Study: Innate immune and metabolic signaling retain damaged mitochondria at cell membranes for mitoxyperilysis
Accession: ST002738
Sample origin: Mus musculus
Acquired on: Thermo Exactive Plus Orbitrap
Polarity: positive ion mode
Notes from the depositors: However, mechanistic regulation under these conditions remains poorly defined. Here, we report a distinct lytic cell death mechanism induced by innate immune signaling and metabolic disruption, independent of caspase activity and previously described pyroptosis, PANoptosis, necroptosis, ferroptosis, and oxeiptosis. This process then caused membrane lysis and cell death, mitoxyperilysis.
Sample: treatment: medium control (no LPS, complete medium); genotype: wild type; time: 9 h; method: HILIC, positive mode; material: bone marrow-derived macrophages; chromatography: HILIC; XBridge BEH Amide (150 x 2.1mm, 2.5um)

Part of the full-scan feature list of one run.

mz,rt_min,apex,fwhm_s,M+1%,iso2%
733.956,13.48,3.4e5,26,94,-
166.123,13.48,2.2e5,17,-,-
72.081,13.52,9.1e5,57,-,-
165.139,13.52,3.3e5,195,-,-
204.123,13.52,2.6e5,14,-,-
146.118,13.52,2.2e5,26,-,-
281.116,13.56,1.8e6,12,-,-
244.154,13.56,1.3e6,10,-,-
119.035,13.56,6.1e5,28,-,-
110.035,13.56,3.8e5,31,-,-
226.074,13.56,2.3e5,10,-,-
692.916,13.56,2.2e5,17,56,-
465.344,13.60,2.9e5,10,-,-
700.883,13.60,2.9e5,14,96,-
205.090,13.60,2.7e5,22,-,-
274.091,13.64,2.8e6,14,12,-
292.102,13.64,1.5e6,17,11,-
689.892,13.64,1.1e6,12,65,-
669.897,13.64,8.7e5,14,74,-
173.165,13.64,8.2e5,10,-,-
819.285,13.64,5.9e5,17,34,-
680.886,13.64,5.5e5,12,82,-
700.570,13.64,2.4e5,12,-,-
657.233,13.64,2.2e5,14,-,-
157.133,13.68,1.5e6,10,-,-
60.081,13.68,6.2e5,14,-,-
705.861,13.68,4.1e5,12,65,-
245.180,13.72,2.4e6,7,-,-
104.135,13.72,1.5e6,12,-,-
104.095,13.72,6.1e5,7,-,-
269.138,13.72,5.4e5,359,-,-
711.067,13.76,3.2e6,73,-,-
446.053,13.76,2.8e6,59,-,-
444.056,13.76,2.5e6,57,-,-
709.070,13.76,1.8e6,73,-,-
717.059,13.76,1.7e6,83,7,43
329.149,13.76,1.6e6,14,21,-
448.050,13.76,1.6e6,83,-,-
393.050,13.76,1.5e6,85,-,-
343.211,13.76,1.0e6,388,-,-
497.059,13.76,8.0e5,19,-,-
501.053,13.76,7.9e5,17,-,-
389.055,13.76,6.9e5,85,-,-
450.047,13.76,6.9e5,31,-,-
344.040,13.76,6.3e5,104,-,-
707.073,13.76,4.4e5,78,-,-
289.040,13.76,4.3e5,69,-,-
503.050,13.76,4.1e5,17,-,-
339.046,13.76,3.2e5,83,-,-
495.062,13.76,3.1e5,19,-,-
720.948,13.76,2.8e5,29,97,-
721.053,13.76,2.8e5,57,-,-
234.040,13.76,2.4e5,86,-,-
554.056,13.76,2.2e5,24,56,-
391.053,13.80,1.4e6,87,-,-
499.056,13.80,1.0e6,17,-,-
442.059,13.80,8.9e5,24,-,-
395.047,13.80,7.1e5,87,-,-
232.043,13.80,3.9e5,104,-,-
614.380,13.80,3.7e5,22,17,-
552.060,13.80,2.9e5,29,-,-
553.059,13.80,2.6e5,40,-,-
368.160,13.84,3.8e5,12,-,-
152.057,13.88,6.6e5,36,-,-
127.123,13.88,5.1e5,12,-,-
84.081,13.88,3.4e5,10,-,-
157.097,13.88,3.3e5,10,-,-
72.081,13.92,1.3e6,12,-,-
134.118,13.92,6.4e5,10,-,-
199.180,13.92,4.4e5,10,-,-
524.350,13.92,3.9e5,29,60,-
263.142,13.92,2.8e5,15,-,-
267.100,13.92,2.6e5,10,-,-
616.366,13.92,2.2e5,26,-,-
342.043,13.96,2.7e6,104,-,-
285.046,13.96,2.0e6,104,-,-
187.053,13.96,1.6e6,21,8,-
287.043,13.96,1.2e6,104,-,-
283.049,13.96,1.2e6,104,-,-
181.037,13.96,1.1e6,107,-,-
533.356,13.96,5.7e5,31,60,-
117.102,13.96,4.5e5,10,-,-
495.238,13.96,4.0e5,10,-,-
230.046,13.96,2.9e5,104,-,-
265.154,13.96,2.9e5,12,-,-
116.082,14.00,1.6e6,7,-,-
102.091,14.08,1.2e6,12,-,-
461.253,14.08,5.9e5,9,-,-
113.107,14.08,2.9e5,40,-,-
164.128,14.12,3.2e6,7,-,-
103.054,14.12,3.1e6,9,-,-
334.112,14.12,3.1e6,12,14,-
118.123,14.12,8.0e5,12,-,-
91.054,14.12,5.9e5,9,-,-
862.621,14.12,5.7e5,12,51,-
87.092,14.12,5.7e5,42,-,-
93.069,14.12,4.0e5,7,-,-
120.115,14.12,3.8e5,7,-,-
156.984,14.12,3.1e5,66,-,-
284.098,14.12,2.5e5,19,-,-
120.045,14.12,2.5e5,7,-,-
150.112,14.16,3.2e6,9,-,-
236.095,14.16,1.4e6,37,11,13
77.038,14.16,8.9e5,7,-,-
496.166,14.16,8.6e5,14,-,-
296.993,14.16,5.2e5,14,-,-
142.065,14.16,5.1e5,14,-,-
86.060,14.16,5.0e5,12,-,-
115.957,14.16,4.9e5,52,-,-
160.075,14.16,4.6e5,14,-,-
117.057,14.16,4.0e5,9,-,-
515.169,14.16,3.6e5,12,-,-
294.992,14.16,3.1e5,12,-,-
178.053,14.16,3.1e5,35,-,-
102.128,14.16,3.1e5,35,-,-
298.989,14.16,2.9e5,14,-,-
142.032,14.16,2.7e5,28,-,-
160.043,14.16,2.4e5,21,-,-
192.069,14.20,3.2e6,23,8,-
257.982,14.20,2.9e6,16,11,30
170.060,14.20,1.9e6,12,10,-
245.058,14.20,1.8e6,21,8,-
129.102,14.20,1.5e6,9,-,-
88.076,14.20,1.3e6,68,-,-
130.065,14.20,1.3e6,14,-,-
255.982,14.20,1.2e6,14,-,-
143.073,14.20,1.2e6,14,-,-
227.079,14.20,1.1e6,11,-,-
136.062,14.20,9.8e5,30,-,-
206.094,14.20,8.9e5,12,-,-
239.248,14.20,8.0e5,7,-,-
189.058,14.20,7.9e5,23,-,-
189.068,14.20,7.9e5,12,-,-
120.046,14.20,7.4e5,9,-,-
120.011,14.20,6.0e5,25,-,-
114.066,14.20,5.9e5,35,-,-
79.054,14.20,5.6e5,7,-,-
166.029,14.20,5.4e5,16,-,-
149.023,14.20,5.3e5,316,-,-
229.118,14.20,5.0e5,11,-,-
128.053,14.20,5.0e5,25,-,-
261.975,14.20,4.4e5,14,-,-
115.054,14.20,4.1e5,12,-,-
70.065,14.20,3.4e5,30,-,-
712.064,14.20,3.1e5,57,-,-
71.037,14.20,2.9e5,42,-,-
140.002,14.20,2.7e5,69,-,-
397.044,14.20,2.6e5,71,-,-
301.005,14.20,2.4e5,9,-,-
166.063,14.20,2.4e5,9,-,-
716.058,14.20,2.2e5,57,-,-
127.098,14.20,2.2e5,14,-,-
247.093,14.20,2.2e5,12,-,-
107.049,14.23,2.5e6,16,13,-
121.078,14.23,2.3e6,14,-,-
167.083,14.23,2.2e6,14,10,8
91.054,14.23,1.8e6,11,-,-
93.070,14.23,1.5e6,11,-,-
403.232,14.23,1.3e6,326,-,-
119.073,14.23,9.6e5,16,-,-
190.086,14.23,9.1e5,16,-,-
282.026,14.23,8.0e5,16,-,-
121.065,14.23,6.6e5,14,-,-
147.011,14.23,6.3e5,21,-,-
105.070,14.23,6.3e5,14,-,-
148.076,14.23,6.0e5,14,-,-
165.021,14.23,4.9e5,25,-,-
309.126,14.23,4.8e5,35,-,-
423.060,14.23,3.9e5,11,-,-
284.022,14.23,3.7e5,18,-,-
210.050,14.23,3.6e5,9,-,-
299.008,14.23,3.5e5,18,-,-
175.057,14.23,3.5e5,11,-,-
65.039,14.23,3.0e5,11,-,-
104.062,14.23,2.6e5,16,-,-
337.142,14.23,2.4e5,30,-,-
204.069,14.23,2.4e5,33,-,-
148.043,14.23,2.3e5,14,-,-
268.103,14.23,2.3e5,42,-,-
361.221,14.23,2.3e5,167,-,-
90.845,14.23,2.2e5,9,-,-
99.044,14.23,2.2e5,25,-,-
120.115,14.27,1.2e6,14,-,-
176.037,14.27,5.8e5,28,-,-
506.242,14.27,5.6e5,9,-,-
120.095,14.27,3.8e5,14,-,-
291.639,14.27,3.2e5,28,-,-
367.132,14.27,3.2e5,16,-,-
190.053,14.27,2.9e5,14,-,-
166.107,14.27,2.5e5,11,-,-
153.076,14.27,2.5e5,21,-,-
168.960,14.27,2.4e5,23,-,-
219.047,14.27,2.3e5,25,-,-
157.076,14.27,2.3e5,11,-,-
134.117,14.31,3.2e6,9,-,-
129.139,14.31,1.9e6,21,-,-
814.982,14.31,1.2e6,16,96,-
208.064,14.31,9.4e5,23,-,-
800.966,14.31,5.7e5,14,-,-
88.064,14.31,4.5e5,66,-,-
